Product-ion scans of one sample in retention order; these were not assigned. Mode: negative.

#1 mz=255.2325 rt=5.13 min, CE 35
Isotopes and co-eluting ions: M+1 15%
255.2327   100.0

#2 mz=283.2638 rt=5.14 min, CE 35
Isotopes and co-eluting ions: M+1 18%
283.2641   100.0

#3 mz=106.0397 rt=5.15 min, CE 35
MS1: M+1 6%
59.9953   3.7; 63.9761   1.2; 64.0180   9.3; 65.0133   13.0; 76.0083   1.3; 106.0398   100.0

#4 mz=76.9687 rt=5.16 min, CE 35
59.9660   3.5; 59.9840   2.8; 76.9688   100.0

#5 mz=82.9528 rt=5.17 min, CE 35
66.9580   5.6; 82.9529   100.0

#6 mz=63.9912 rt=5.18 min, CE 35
63.9913   100.0

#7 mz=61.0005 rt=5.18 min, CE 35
60.9918   100.0

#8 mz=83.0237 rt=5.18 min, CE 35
66.9579   63.5; 83.0238   100.0

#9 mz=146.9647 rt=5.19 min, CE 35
61.9871   100.0

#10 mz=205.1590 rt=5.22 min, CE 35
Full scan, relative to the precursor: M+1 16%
56.9945   0.9; 61.9871   1.1; 166.0534   1.7; 189.1272   0.6; 205.1591   100.0

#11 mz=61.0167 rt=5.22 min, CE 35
60.9919   100.0

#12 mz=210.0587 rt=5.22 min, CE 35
61.9871   100.0; 141.0005   4.2; 156.0115   3.6; 210.0588   5.9

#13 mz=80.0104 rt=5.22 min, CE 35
55.9348   52.1; 61.9695   100.0; 68.9297   55.5

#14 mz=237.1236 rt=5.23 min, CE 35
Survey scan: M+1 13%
61.9871   0.8; 101.8581   0.6; 165.9160   0.7; 193.1338   6.5; 221.8746   0.8; 221.8851   1.2; 237.1240   100.0

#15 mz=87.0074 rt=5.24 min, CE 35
58.5374   10.7; 59.5218   12.1; 61.3280   11.8; 69.4219   10.9; 69.4421   9.9; 69.4940   9.7; 75.6937   12.5; 75.8042   10.5; 87.0074   100.0

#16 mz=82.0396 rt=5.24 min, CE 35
64.0180   8.2; 65.9973   7.1; 66.0085   10.3; 66.0165   6.5; 66.9579   17.7; 82.0397   100.0

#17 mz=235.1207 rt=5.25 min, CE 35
100.9247   1.0; 177.0912   31.5; 190.0992   2.2; 203.0708   1.1; 205.0645   1.5; 207.1383   3.2; 216.1023   1.3; 216.9597   1.0; 217.0865   3.9; 217.1103   4.0; 218.0942   12.3; 220.0977   4.5; 220.1462   3.0; 235.1210   100.0

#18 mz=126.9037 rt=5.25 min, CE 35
126.9038   100.0

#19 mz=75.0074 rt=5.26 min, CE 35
50.1346   3.3; 50.2366   3.1; 56.9666   4.2; 59.5318   3.2; 59.9661   33.7; 72.5416   3.3; 72.8246   3.6; 72.8305   3.4; 72.8545   3.3; 75.0075   100.0

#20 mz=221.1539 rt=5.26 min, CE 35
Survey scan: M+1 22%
61.9871   1.0; 71.0489   0.8; 73.0394   1.9; 73.9670   0.5; 79.1120   0.6; 80.9155   1.3; 121.0286   1.0; 127.0755   0.6; 193.9264   0.7; 221.1542   100.0

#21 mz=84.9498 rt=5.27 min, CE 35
68.9550   4.9; 84.9499   100.0

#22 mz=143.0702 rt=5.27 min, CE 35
69.9029   20.1; 76.9901   29.0; 97.0645   20.9; 99.9244   41.7; 123.1123   20.2; 125.0596   31.9; 127.0430   21.0; 143.0703   100.0

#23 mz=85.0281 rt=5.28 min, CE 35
68.9550   100.0; 85.0282   64.3

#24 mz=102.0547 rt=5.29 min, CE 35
50.0434   4.8; 61.9871   64.0; 64.0044   4.3; 64.0066   5.0; 72.9390   4.0; 73.0282   75.2; 102.0547   100.0

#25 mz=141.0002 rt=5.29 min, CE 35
63.9612   96.3; 69.0333   16.4; 74.9925   100.0; 75.9202   13.3; 77.1076   14.2; 93.0334   18.5; 95.9332   41.3; 97.0281   17.4; 124.1143   14.1; 129.0464   16.3; 141.0005   91.6

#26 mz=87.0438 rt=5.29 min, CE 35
53.5869   3.2; 58.3416   3.7; 59.8564   3.6; 76.6852   2.9; 87.0439   100.0

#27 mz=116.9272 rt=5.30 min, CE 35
73.0282   1.1; 90.0085   1.0; 99.9245   19.7; 116.9273   100.0

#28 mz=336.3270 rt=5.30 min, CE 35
58.0285   4.1; 61.9871   2.1; 72.9065   1.7; 97.0813   1.6; 115.8524   1.6; 158.8455   2.1; 163.2131   1.9; 198.7790   1.9; 212.0526   1.8; 274.8801   2.5; 308.6753   1.7; 318.8872   3.7; 336.3272   100.0

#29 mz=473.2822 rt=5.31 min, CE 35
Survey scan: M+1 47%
61.9872   0.8; 76.0512   0.9; 122.1582   0.8; 150.1296   0.7; 155.1232   0.8; 205.1591   8.9; 211.8027   0.7; 228.8475   0.7; 253.9116   0.7; 377.4521   0.7; 457.2531   3.4; 473.2825   100.0

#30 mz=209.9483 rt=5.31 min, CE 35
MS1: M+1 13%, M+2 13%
61.9871   100.0; 141.0005   3.9; 156.0115   3.4; 209.9484   50.0

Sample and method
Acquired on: Q Exactive
Preparation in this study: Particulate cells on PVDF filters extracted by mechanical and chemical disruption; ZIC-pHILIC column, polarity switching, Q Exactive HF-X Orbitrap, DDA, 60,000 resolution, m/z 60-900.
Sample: setting: Puget Sound seawater, 8 m depth, summer; dose: 90 nM; material: marine particulate matter on filter; time: 96 hours; latitude and longitude as deposited: 48.15 N, 123.01 W; method: HILIC negative mode DDA; treatment: 13C7,15N-labelled homarine
Data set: Homarine catabolism: Isotope-tracing metabolomics experiments for cruise RC104
